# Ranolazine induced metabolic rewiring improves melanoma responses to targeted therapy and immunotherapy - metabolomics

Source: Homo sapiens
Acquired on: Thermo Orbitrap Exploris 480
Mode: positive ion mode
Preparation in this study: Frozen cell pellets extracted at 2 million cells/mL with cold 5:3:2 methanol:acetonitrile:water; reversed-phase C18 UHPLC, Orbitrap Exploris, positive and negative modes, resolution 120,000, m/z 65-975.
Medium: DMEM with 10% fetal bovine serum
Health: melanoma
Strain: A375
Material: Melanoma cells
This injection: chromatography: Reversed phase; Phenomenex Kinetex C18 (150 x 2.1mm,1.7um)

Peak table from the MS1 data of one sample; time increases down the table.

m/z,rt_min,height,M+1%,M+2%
72.044,2.79,1.3e5,-,-
154.134,2.79,1.2e5,-,-
181.145,2.79,1.2e5,-,-
109.076,2.79,1.1e5,-,-
82.053,2.79,1.1e5,-,-
177.113,2.79,1.1e5,-,-
135.079,2.79,1.1e5,-,-
138.066,2.79,1.1e5,-,-
121.064,2.79,1.1e5,-,-
76.039,2.79,1.1e5,-,-
192.124,2.79,1.0e5,-,-
108.068,2.79,9.4e4,-,-
68.049,2.79,9.0e4,-,-
119.086,2.79,8.8e4,-,-
103.087,2.79,8.4e4,-,-
117.066,2.79,7.7e4,-,-
152.082,2.79,7.6e4,-,-
143.082,2.79,7.5e4,-,-
208.156,2.79,7.4e4,-,-
668.452,2.79,6.9e4,52,-
130.134,2.79,6.0e4,-,-
164.118,2.79,5.7e4,-,-
183.160,2.79,5.1e4,-,-
171.160,2.79,4.9e4,-,-
139.098,2.79,4.7e4,-,-
127.123,2.79,4.6e4,-,-
182.140,2.79,4.5e4,-,-
195.160,2.79,4.4e4,-,-
443.334,2.79,8.0e5,26,-
331.284,2.79,4.2e5,23,-
313.274,2.79,2.5e5,22,-
235.132,2.79,7.1e4,-,-
378.330,2.79,6.4e4,-,-
255.645,2.79,6.0e4,-,-
585.902,2.79,5.3e4,-,-
255.232,2.79,4.7e4,-,-
399.308,2.80,7.7e5,-,-
234.132,2.80,6.6e5,29,-
647.392,2.80,6.3e5,42,8
642.437,2.80,6.0e5,36,9
254.645,2.80,2.8e5,27,-
188.000,2.80,2.5e5,-,-
704.452,2.80,2.0e5,40,-
239.237,2.80,1.2e5,-,-
663.366,2.80,1.1e5,52,-
358.244,2.80,1.1e5,52,-
572.894,2.80,9.2e4,81,-
685.436,2.80,9.1e4,-,-
784.574,2.80,7.9e4,-,-
213.619,2.80,7.5e4,-,-
326.305,2.80,5.9e4,-,-
441.189,2.80,4.9e4,-,-
421.352,2.80,4.7e4,-,-
227.411,2.80,8.3e4,-,-
425.287,2.80,7.2e4,-,-
563.298,2.80,7.1e4,-,-
420.332,2.80,6.1e4,-,-
233.134,2.80,5.8e4,-,-
355.282,2.81,5.2e5,22,-
400.312,2.81,1.9e5,17,-
151.098,2.81,1.7e5,-,-
558.343,2.81,8.7e4,42,-
111.522,2.81,8.5e4,-,-
97.514,2.81,4.8e4,-,-
183.988,2.81,4.8e4,-,-
350.327,2.82,6.1e5,18,-
377.326,2.82,2.6e5,-,-
69.045,2.82,2.3e5,-,-
333.300,2.82,1.2e5,-,-
114.103,2.82,1.1e5,-,-
90.008,2.82,8.9e4,-,-
778.538,2.82,7.2e4,-,-
770.510,2.82,5.2e4,-,-
311.256,2.82,5.0e4,-,-
194.115,2.82,5.0e4,-,-
536.165,2.82,4.4e4,-,-
146.980,2.82,4.9e5,-,-
74.096,2.82,3.5e5,-,-
102.128,2.82,2.2e5,-,-
227.408,2.82,1.1e5,-,-
88.112,2.82,7.9e4,-,-
145.986,2.82,5.4e4,-,-
771.577,2.82,4.9e4,-,-
748.585,2.83,4.6e4,-,-
450.379,2.84,3.4e5,29,-
554.176,2.84,1.1e5,39,-
179.093,2.85,3.0e5,-,-
151.098,2.85,2.0e5,-,-
647.392,2.85,2.0e5,41,-
155.129,2.85,1.9e5,-,-
169.145,2.85,1.2e5,-,-
194.140,2.85,1.2e5,-,-
206.140,2.85,6.7e4,-,-
833.587,2.85,5.9e4,-,-
455.334,2.85,5.8e4,-,-
162.090,2.85,5.2e4,-,-
451.340,2.85,5.0e4,-,-
202.109,2.86,1.3e5,-,-
177.113,2.86,9.7e4,-,-
72.044,2.86,9.1e4,-,-
